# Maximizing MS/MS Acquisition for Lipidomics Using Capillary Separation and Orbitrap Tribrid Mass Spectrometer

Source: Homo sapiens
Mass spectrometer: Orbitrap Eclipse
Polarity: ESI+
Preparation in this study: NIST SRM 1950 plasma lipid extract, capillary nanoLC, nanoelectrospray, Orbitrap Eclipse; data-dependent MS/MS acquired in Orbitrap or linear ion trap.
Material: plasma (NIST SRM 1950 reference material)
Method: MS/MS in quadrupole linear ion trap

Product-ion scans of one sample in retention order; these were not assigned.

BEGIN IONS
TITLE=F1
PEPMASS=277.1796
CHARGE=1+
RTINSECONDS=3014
57.076 90
69.050 35
80.913 66
83.006 34
91.019 26
106.908 24
123.079 28
150.116 23
155.150 25
156.929 52
158.072 28
158.991 33
162.204 30
164.069 23
172.027 36
175.086 27
175.990 45
220.964 53
222.069 23
235.818 52
236.154 100
259.925 40
END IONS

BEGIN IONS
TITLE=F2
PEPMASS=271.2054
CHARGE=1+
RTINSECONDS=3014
54.926 40
56.892 63
67.061 20
70.878 25
81.095 26
83.092 35
88.092 52
93.081 16
95.007 42
100.000 19
109.087 21
111.073 20
121.137 21
130.090 62
137.092 26
142.057 100
147.188 18
159.109 16
165.010 16
183.192 16
187.029 16
229.080 66
END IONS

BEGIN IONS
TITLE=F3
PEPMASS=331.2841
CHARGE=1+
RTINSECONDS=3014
54.973 9
57.007 22
67.036 6
69.065 11
71.020 10
81.041 15
85.104 9
91.081 11
92.076 13
95.098 9
97.015 6
98.929 100
107.993 12
117.053 5
123.066 6
148.955 7
176.822 6
228.894 5
257.142 10
271.017 12
275.020 5
313.324 12
END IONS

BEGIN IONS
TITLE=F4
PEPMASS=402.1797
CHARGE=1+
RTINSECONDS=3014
57.075 69
71.051 91
149.127 58
164.911 26
202.113 27
223.066 59
224.009 58
224.842 30
225.212 43
226.104 50
227.063 100
228.233 54
228.748 24
239.965 42
241.029 60
242.216 46
284.713 34
296.213 54
298.008 53
298.348 25
300.180 27
302.108 41
END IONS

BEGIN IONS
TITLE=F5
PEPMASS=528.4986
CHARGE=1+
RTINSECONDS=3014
74.019 7
81.002 12
84.891 5
88.107 21
102.106 100
104.071 13
124.989 5
127.150 6
181.193 4
184.059 42
185.025 7
222.869 5
251.947 5
355.137 4
369.198 24
371.112 5
400.168 5
401.030 6
424.323 5
473.164 4
485.818 4
512.333 15
END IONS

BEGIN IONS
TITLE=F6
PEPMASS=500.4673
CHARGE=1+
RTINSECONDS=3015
74.068 100
74.878 39
80.974 10
88.038 21
102.093 39
103.120 32
151.093 8
202.092 8
263.314 8
264.976 9
339.079 8
354.144 8
358.687 8
359.010 18
364.244 14
381.307 9
385.934 9
417.412 8
427.074 17
441.229 8
451.089 7
495.933 7
END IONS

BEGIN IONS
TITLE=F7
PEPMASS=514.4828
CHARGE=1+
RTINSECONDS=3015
71.091 2
88.104 100
89.110 20
357.703 3
371.827 2
385.841 6
438.248 2
END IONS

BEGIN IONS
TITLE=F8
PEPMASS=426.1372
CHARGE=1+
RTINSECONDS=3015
58.888 3
70.980 4
74.018 5
83.047 3
89.104 4
101.094 17
210.955 4
212.781 3
217.019 3
228.960 100
230.976 5
271.102 65
284.714 5
288.906 5
294.785 4
348.995 25
355.141 7
355.766 96
358.752 3
384.019 13
390.984 3
409.135 3
END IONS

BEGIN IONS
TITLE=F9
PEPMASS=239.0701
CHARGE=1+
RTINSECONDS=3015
56.919 22
58.956 10
71.105 9
72.996 46
80.995 10
83.040 9
89.036 29
91.052 71
95.069 25
97.103 17
102.082 92
105.054 41
109.032 16
119.042 10
123.068 10
132.823 9
133.137 10
136.941 12
165.084 9
193.155 11
210.976 11
221.117 100
END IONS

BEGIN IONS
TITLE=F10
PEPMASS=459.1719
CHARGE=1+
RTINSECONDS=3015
73.025 47
91.067 34
149.008 99
149.883 49
159.023 22
167.015 73
168.016 23
221.120 88
221.994 53
225.012 100
226.134 73
239.104 80
240.142 77
281.979 32
295.127 30
296.243 28
298.812 40
299.873 74
300.276 26
354.966 18
370.016 24
383.415 27
END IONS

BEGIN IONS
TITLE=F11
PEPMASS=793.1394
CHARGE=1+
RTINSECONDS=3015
81.072 6
102.083 100
108.949 8
121.062 9
123.060 6
150.965 7
163.106 7
184.100 26
316.307 10
338.220 8
353.011 12
384.330 10
409.143 9
423.464 13
501.227 11
525.213 6
550.025 8
575.236 13
582.106 12
751.202 7
775.461 6
776.254 6
END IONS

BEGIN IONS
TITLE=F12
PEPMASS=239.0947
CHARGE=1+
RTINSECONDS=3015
44.937 12
56.982 17
58.989 21
67.917 12
68.992 14
70.959 13
72.997 23
73.997 15
89.021 22
91.028 15
95.051 17
99.082 11
111.024 23
140.986 11
141.964 10
158.049 23
183.927 17
195.103 10
195.981 10
208.025 21
211.807 9
221.950 100
END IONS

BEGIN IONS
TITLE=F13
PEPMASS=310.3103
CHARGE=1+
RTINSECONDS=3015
57.002 39
58.938 67
59.950 20
71.054 10
81.105 9
82.983 12
86.920 9
96.983 19
100.065 10
101.031 100
107.045 9
111.085 17
123.981 9
128.131 10
142.104 10
149.101 8
209.152 11
228.244 11
265.184 12
275.227 12
292.167 12
293.156 13
END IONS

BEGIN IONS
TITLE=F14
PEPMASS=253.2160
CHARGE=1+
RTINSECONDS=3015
54.941 22
56.955 100
58.965 16
68.886 14
71.086 23
81.050 42
85.017 26
95.028 55
97.108 23
99.013 94
107.048 19
109.061 20
111.104 16
123.079 28
133.051 19
140.997 77
149.192 15
151.127 19
179.086 48
192.969 23
197.144 89
235.015 16
END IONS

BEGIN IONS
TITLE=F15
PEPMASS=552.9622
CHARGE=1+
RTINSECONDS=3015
222.017 2
223.044 2
227.046 3
240.122 3
241.063 2
299.997 2
356.078 3
356.777 26
383.713 3
384.745 100
398.714 2
426.286 4
426.830 62
468.846 44
510.786 8
511.131 7
END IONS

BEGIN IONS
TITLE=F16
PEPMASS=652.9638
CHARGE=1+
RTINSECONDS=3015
286.070 31
386.843 26
387.687 62
402.066 25
403.135 32
429.030 57
429.669 30
430.043 35
439.185 43
444.808 37
470.501 40
471.951 100
486.261 34
486.843 85
504.941 42
513.831 45
528.767 67
529.077 37
549.353 39
555.915 89
556.301 54
587.990 81
END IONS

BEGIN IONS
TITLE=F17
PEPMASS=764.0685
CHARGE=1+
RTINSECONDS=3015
88.102 44
89.107 17
102.083 100
208.185 4
243.143 4
289.338 4
356.823 11
400.182 7
476.333 4
476.990 6
484.809 6
493.134 5
512.708 4
529.950 9
579.618 5
590.415 5
621.972 7
625.438 6
628.117 4
644.947 4
670.291 4
747.083 4
END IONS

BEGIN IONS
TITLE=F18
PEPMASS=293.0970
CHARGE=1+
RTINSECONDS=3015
42.942 4
57.020 16
59.025 12
69.000 4
71.016 6
94.980 4
101.044 100
109.114 6
121.106 5
123.119 92
148.989 23
162.982 6
177.097 4
181.089 4
193.090 5
196.772 9
197.142 9
215.106 4
233.150 9
236.956 6
251.038 4
275.043 7
END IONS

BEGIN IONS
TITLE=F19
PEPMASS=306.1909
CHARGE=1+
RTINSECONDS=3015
56.983 8
68.944 15
70.988 5
73.027 28
88.071 53
95.025 4
99.093 100
113.003 16
121.159 6
125.139 4
141.924 5
146.905 7
163.062 5
164.955 7
214.934 5
236.107 9
245.986 6
264.328 4
269.994 5
271.135 4
288.192 15
289.059 5
END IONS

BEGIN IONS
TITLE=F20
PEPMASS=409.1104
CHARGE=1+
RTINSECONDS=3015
81.088 5
82.900 8
88.098 6
121.045 8
187.199 5
196.904 8
197.223 11
224.925 7
228.982 100
231.060 6
247.018 5
270.955 51
285.278 7
289.027 6
349.357 6
352.715 10
354.782 16
356.816 7
363.097 7
381.103 8
382.658 9
391.115 7
END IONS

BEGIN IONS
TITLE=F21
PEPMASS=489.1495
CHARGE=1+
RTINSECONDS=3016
72.924 9
74.065 38
102.075 12
104.999 100
107.013 10
109.138 8
122.997 63
143.070 13
196.970 17
327.292 13
360.728 10
370.959 14
377.106 18
385.044 8
393.101 8
400.918 41
411.137 68
411.739 11
418.174 11
418.840 52
440.111 13
471.324 10
END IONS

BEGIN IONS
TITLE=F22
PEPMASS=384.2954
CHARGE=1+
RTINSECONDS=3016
57.025 17
58.895 48
69.035 9
74.044 8
85.066 13
97.003 19
102.122 26
109.073 12
111.014 11
117.098 35
135.100 6
197.219 14
213.878 8
232.975 6
253.239 6
321.273 17
328.075 18
338.261 20
356.219 10
356.962 23
366.139 12
384.291 100
END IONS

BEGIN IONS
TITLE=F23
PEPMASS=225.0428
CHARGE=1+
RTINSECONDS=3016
54.967 100
56.934 3
68.923 3
73.010 18
83.042 46
94.944 2
100.111 5
102.089 2
109.090 3
121.095 3
209.010 2
END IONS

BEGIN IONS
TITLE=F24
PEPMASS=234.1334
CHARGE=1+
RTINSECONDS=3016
42.907 8
44.931 10
55.040 16
56.952 14
59.005 5
71.083 4
83.072 15
89.079 9
92.994 7
98.929 4
100.979 11
111.001 39
122.137 3
146.975 9
155.068 88
173.003 74
178.019 9
192.020 6
199.079 15
205.924 5
216.030 8
217.060 100
END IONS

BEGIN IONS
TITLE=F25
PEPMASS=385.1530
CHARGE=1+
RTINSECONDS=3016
73.107 27
91.017 32
98.903 12
149.017 22
167.021 24
221.186 23
222.001 15
223.045 40
225.144 71
226.095 44
227.006 100
228.970 13
239.046 33
240.077 18
240.934 39
282.981 11
297.016 19
298.952 28
301.058 37
341.978 10
358.687 27
359.117 11
END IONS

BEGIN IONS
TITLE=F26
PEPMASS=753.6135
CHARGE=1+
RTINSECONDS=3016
86.083 3
184.027 100
185.058 27
186.148 16
524.046 2
550.858 3
570.564 3
572.417 2
END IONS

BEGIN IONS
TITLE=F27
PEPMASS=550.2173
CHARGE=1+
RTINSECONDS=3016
149.015 3
221.074 4
222.088 5
223.061 5
226.032 5
238.763 2
239.086 4
240.200 10
241.122 8
242.087 3
298.101 2
300.046 3
301.003 3
355.844 3
356.686 26
372.002 5
383.699 5
384.115 3
384.778 100
426.844 58
468.929 42
510.871 17
END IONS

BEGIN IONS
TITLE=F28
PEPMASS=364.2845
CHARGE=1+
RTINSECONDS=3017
56.988 12
74.091 3
88.107 100
88.909 3
102.085 47
103.088 17
107.037 3
118.930 2
148.972 20
150.135 6
173.011 2
210.243 4
229.162 2
252.012 3
261.999 3
283.294 2
321.971 2
329.162 4
346.140 3
347.301 4
END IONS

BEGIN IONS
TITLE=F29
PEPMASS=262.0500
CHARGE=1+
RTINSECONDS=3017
56.991 20
84.073 11
84.917 10
86.901 9
99.069 59
115.088 12
135.064 22
150.081 11
159.842 29
163.960 9
165.870 8
173.096 11
174.017 20
177.937 100
205.896 15
217.179 10
218.049 9
219.140 11
220.266 27
233.096 8
233.946 16
243.979 25
END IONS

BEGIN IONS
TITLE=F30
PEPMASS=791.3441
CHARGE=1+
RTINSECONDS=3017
85.984 8
102.068 36
121.110 11
141.940 6
182.114 6
184.040 100
252.281 6
264.289 6
314.307 31
315.233 56
324.894 6
468.977 8
498.756 12
506.973 12
548.875 11
577.296 10
591.113 6
651.520 17
713.783 7
774.795 13
775.239 20
775.733 7
END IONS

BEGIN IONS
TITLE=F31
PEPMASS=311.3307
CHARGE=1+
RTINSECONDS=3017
54.897 2
56.967 8
68.959 3
71.062 4
73.046 18
91.017 14
97.101 4
108.959 4
111.072 3
123.067 2
208.966 2
221.071 82
225.058 35
226.974 7
238.979 100
END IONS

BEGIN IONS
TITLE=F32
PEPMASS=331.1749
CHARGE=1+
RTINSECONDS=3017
54.987 9
56.998 22
71.054 10
72.990 6
81.072 10
83.045 9
91.119 7
92.043 9
95.058 13
99.105 100
100.941 5
108.054 7
111.065 6
117.121 11
121.066 8
123.102 6
149.028 7
174.954 5
176.882 9
227.129 7
229.129 13
270.917 13
END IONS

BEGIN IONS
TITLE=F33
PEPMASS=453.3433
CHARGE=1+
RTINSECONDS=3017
57.039 4
88.959 4
102.099 32
123.032 3
164.960 4
209.065 18
210.149 17
226.103 9
239.056 4
269.007 4
307.167 5
327.013 3
336.316 11
356.072 4
369.174 5
369.920 3
382.339 3
407.355 3
434.957 4
435.406 100
435.934 6
436.691 4
END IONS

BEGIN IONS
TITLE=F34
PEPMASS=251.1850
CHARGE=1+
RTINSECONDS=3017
56.962 55
58.955 100
60.003 48
88.006 28
98.970 37
100.975 38
102.119 83
102.886 10
121.020 11
122.985 9
149.053 15
150.149 15
154.099 9
163.054 11
179.000 13
192.030 10
196.214 76
206.117 19
207.113 9
224.191 22
234.107 46
235.085 62
END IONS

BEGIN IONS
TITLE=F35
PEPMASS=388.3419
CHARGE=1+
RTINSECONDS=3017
57.023 8
71.039 19
72.975 10
73.943 6
91.095 5
101.033 26
102.062 7
111.026 62
128.979 100
147.019 51
148.837 10
222.757 5
225.015 7
226.073 5
227.020 12
227.916 8
241.007 6
284.986 10
298.211 7
298.954 5
299.969 5
355.020 14
END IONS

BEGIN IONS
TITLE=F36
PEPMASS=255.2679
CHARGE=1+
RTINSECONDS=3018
54.971 33
56.966 100
69.003 59
71.068 36
81.060 20
83.017 44
85.021 24
86.942 11
97.116 39
98.995 37
109.014 30
111.082 36
114.005 27
121.133 14
135.078 12
142.037 48
145.033 14
148.821 11
156.936 15
195.109 25
199.113 34
211.132 25
END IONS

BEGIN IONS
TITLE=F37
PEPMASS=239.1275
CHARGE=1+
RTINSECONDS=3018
56.943 20
59.957 7
69.034 10
71.035 6
73.050 39
80.943 7
89.014 34
91.020 59
95.108 18
97.015 9
102.078 80
105.004 37
109.060 10
119.132 8
133.006 11
137.059 7
151.057 7
165.030 10
179.102 7
183.062 7
193.169 8
221.101 100
END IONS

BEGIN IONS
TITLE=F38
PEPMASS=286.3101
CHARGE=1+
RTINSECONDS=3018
54.939 24
57.023 100
68.967 32
70.972 30
95.064 14
99.052 17
99.851 13
110.977 25
115.057 14
125.021 22
134.979 13
145.118 20
148.087 14
152.988 16
214.000 15
219.154 18
226.078 28
241.253 16
243.996 25
258.036 28
268.200 22
269.731 37
END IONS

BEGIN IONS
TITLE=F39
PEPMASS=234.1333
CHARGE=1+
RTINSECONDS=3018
44.906 2
56.990 100
67.077 2
85.056 3
95.132 5
101.004 5
107.065 3
109.079 4
111.079 2
118.134 5
121.108 2
131.062 3
146.964 3
161.132 4
174.080 3
175.000 3
177.048 3
179.148 100
179.798 2
192.988 4
217.172 3
219.172 2
END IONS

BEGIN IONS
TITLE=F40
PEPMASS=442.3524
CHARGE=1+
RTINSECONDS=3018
59.013 25
80.953 6
87.976 100
99.029 75
99.993 17
103.110 9
175.043 5
181.094 5
242.012 4
315.319 5
325.054 6
335.278 6
351.856 9
352.333 5
352.947 7
353.355 14
356.651 9
372.456 6
372.826 7
374.262 5
400.951 5
424.356 4
END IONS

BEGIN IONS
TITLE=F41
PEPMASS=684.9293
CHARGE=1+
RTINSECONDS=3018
72.962 23
91.081 17
150.004 31
167.100 30
221.046 17
225.060 15
239.046 18
240.106 33
299.078 20
340.953 33
342.110 20
354.974 27
355.279 15
356.056 79
358.923 49
359.238 100
359.813 38
360.241 77
429.170 70
429.993 83
430.369 28
476.866 15
END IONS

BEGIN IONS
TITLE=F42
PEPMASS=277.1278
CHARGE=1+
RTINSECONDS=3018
57.003 63
83.073 10
107.093 9
109.117 13
133.023 22
136.955 15
149.032 9
156.947 35
159.051 35
160.999 13
165.010 20
171.076 9
175.089 14
179.099 21
183.188 13
189.085 11
193.031 9
203.042 11
217.218 10
221.086 65
235.218 100
249.068 12
END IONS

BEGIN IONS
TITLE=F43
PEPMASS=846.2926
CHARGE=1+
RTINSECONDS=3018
140.970 10
148.998 24
183.986 17
221.098 100
225.100 36
239.057 59
239.901 19
294.970 21
298.949 51
312.881 12
322.235 13
325.029 12
343.122 13
369.228 47
527.961 14
538.759 11
547.754 10
575.389 14
612.139 13
632.070 15
734.472 17
768.835 12
END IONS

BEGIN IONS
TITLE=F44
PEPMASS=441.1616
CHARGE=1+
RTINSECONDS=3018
54.895 2
56.953 7
69.051 3
70.961 3
81.080 4
83.055 4
88.023 4
98.968 100
159.003 4
175.002 3
202.175 3
223.245 3
265.265 3
267.005 4
352.100 32
355.770 4
356.769 41
358.235 2
363.071 2
370.958 14
398.685 5
398.991 4
END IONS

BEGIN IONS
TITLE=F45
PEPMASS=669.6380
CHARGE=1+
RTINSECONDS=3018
105.098 10
108.964 8
122.978 7
135.080 21
147.092 19
161.159 10
175.166 9
175.997 10
181.168 7
188.975 7
202.218 8
248.108 9
273.962 7
288.128 8
369.106 36
370.372 100
371.336 15
372.402 10
528.432 24
571.520 10
598.268 7
602.080 8
END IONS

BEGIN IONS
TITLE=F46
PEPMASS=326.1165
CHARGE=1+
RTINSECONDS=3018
56.971 8
58.985 24
70.966 6
85.118 3
85.958 3
86.982 3
88.070 11
89.059 7
116.942 5
120.999 7
161.107 2
165.144 3
183.086 7
194.031 2
223.874 3
235.242 3
241.980 100
243.209 3
265.988 2
283.982 10
308.226 4
309.069 4
END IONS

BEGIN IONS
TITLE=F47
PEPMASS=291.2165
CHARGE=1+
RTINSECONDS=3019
56.922 47
58.973 15
80.905 7
83.057 5
85.108 5
89.018 4
98.955 7
105.070 23
107.124 6
120.993 98
122.993 14
156.967 9
160.938 5
163.047 4
178.880 6
197.050 37
203.111 10
212.889 7
230.891 5
255.271 5
273.193 11
291.215 100
END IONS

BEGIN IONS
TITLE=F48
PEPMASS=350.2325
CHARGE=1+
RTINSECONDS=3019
70.972 30
74.063 40
80.960 22
99.008 54
102.109 72
103.119 24
123.013 16
133.053 18
135.067 16
146.874 28
149.039 19
161.127 24
164.060 32
188.951 16
205.874 29
224.053 23
233.755 15
234.996 21
252.142 65
290.259 24
294.266 100
331.953 23
END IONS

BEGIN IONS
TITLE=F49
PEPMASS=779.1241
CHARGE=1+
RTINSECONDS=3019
88.040 98
142.091 31
148.903 27
428.942 50
429.741 49
465.765 32
471.864 35
473.485 32
486.844 32
510.766 30
513.802 56
524.897 30
528.843 33
530.003 59
544.850 40
545.912 35
549.952 100
553.795 28
555.001 29
582.025 63
609.071 60
718.973 91
END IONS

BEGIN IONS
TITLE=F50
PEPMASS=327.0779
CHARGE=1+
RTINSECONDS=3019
56.930 9
72.956 10
87.893 3
91.027 10
98.935 19
102.082 6
154.054 3
173.885 3
221.020 86
225.072 40
226.955 3
228.984 3
230.162 3
232.947 3
234.055 4
238.093 5
239.051 100
244.082 5
252.106 2
252.939 2
310.125 3
END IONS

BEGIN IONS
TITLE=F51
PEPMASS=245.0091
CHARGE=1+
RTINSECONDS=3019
54.935 100
55.922 26
56.966 45
83.006 79
84.036 74
99.035 97
107.103 34
111.135 30
119.005 69
121.088 32
133.014 29
143.033 27
144.892 50
161.010 37
163.005 69
185.050 29
199.074 44
216.801 39
217.250 38
219.024 28
227.242 33
235.070 26
END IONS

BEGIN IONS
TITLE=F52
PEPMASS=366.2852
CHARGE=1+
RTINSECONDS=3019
56.957 100
58.958 28
80.990 12
82.919 18
85.047 21
88.017 79
89.073 16
100.984 94
102.106 55
109.082 12
115.036 21
116.973 23
123.064 16
125.038 11
138.991 12
157.126 15
243.256 13
245.136 13
278.096 18
284.218 13
288.892 16
348.757 16
END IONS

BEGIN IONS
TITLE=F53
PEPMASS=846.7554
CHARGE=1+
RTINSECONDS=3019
81.045 19
99.072 9
109.047 13
135.102 28
154.068 12
161.028 10
175.063 11
179.042 10
184.070 95
237.200 14
265.140 11
283.182 9
543.314 9
547.493 47
549.503 100
550.624 9
551.749 9
573.212 12
573.609 49
574.970 14
575.573 77
601.547 54
END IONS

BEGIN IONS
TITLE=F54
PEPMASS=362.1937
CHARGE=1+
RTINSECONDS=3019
92.002 4
99.010 12
102.053 10
104.098 4
120.023 4
123.117 4
128.860 8
141.979 4
163.149 3
196.212 4
219.997 4
231.980 4
234.063 4
268.021 6
305.330 4
309.161 4
315.984 5
320.302 4
327.323 8
334.167 5
345.168 7
362.195 100
END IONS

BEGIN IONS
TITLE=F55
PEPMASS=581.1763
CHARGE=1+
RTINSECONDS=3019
130.134 15
197.106 60
198.036 34
353.896 23
381.021 18
381.392 22
381.730 86
382.148 41
395.948 17
396.877 16
411.004 49
412.223 74
423.802 100
424.218 25
466.031 66
483.130 18
507.877 32
539.947 15
549.884 17
550.203 23
564.343 35
567.690 19
END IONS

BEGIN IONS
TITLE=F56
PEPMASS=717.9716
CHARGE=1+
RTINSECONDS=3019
184.160 35
356.708 40
358.724 47
384.474 38
384.870 44
386.857 39
400.664 58
426.733 60
428.696 100
429.109 42
442.948 43
443.784 43
470.755 71
485.727 54
512.758 56
513.063 90
516.761 47
523.626 59
523.970 98
544.885 50
565.926 66
608.039 67
END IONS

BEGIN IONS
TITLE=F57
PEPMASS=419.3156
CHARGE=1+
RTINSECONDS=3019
56.965 40
71.032 41
72.039 15
85.015 21
101.924 16
125.046 7
132.910 7
148.970 50
150.129 19
151.088 13
162.982 14
171.130 100
172.126 42
194.244 7
202.097 21
227.182 14
275.111 11
329.192 10
341.117 10
361.117 15
403.123 22
403.656 11
END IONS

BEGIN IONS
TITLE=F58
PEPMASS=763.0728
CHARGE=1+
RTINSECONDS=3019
82.943 8
88.072 51
102.092 100
128.110 6
149.060 6
184.128 16
196.953 8
286.212 8
287.060 13
301.972 11
346.945 9
383.250 14
394.354 11
411.215 9
418.961 7
426.839 9
464.791 11
515.803 9
556.742 9
656.842 8
676.869 6
744.813 13
END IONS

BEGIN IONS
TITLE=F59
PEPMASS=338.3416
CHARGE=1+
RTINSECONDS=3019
56.945 94
68.998 33
71.087 37
73.029 25
83.118 57
85.015 32
88.065 60
102.085 54
110.058 30
121.112 31
133.014 40
165.162 31
193.099 27
209.255 32
210.103 52
213.041 26
221.235 27
227.099 100
231.071 26
249.033 62
267.198 29
283.198 29
END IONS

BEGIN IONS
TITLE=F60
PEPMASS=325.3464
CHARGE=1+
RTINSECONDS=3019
56.958 95
69.040 75
71.007 100
81.024 15
83.026 97
85.108 72
95.097 30
97.053 63
108.941 17
111.089 24
123.105 34
125.010 41
134.918 15
171.030 22
195.089 41
209.056 23
213.066 20
233.064 15
264.963 16
282.833 14
306.906 21
307.349 53
END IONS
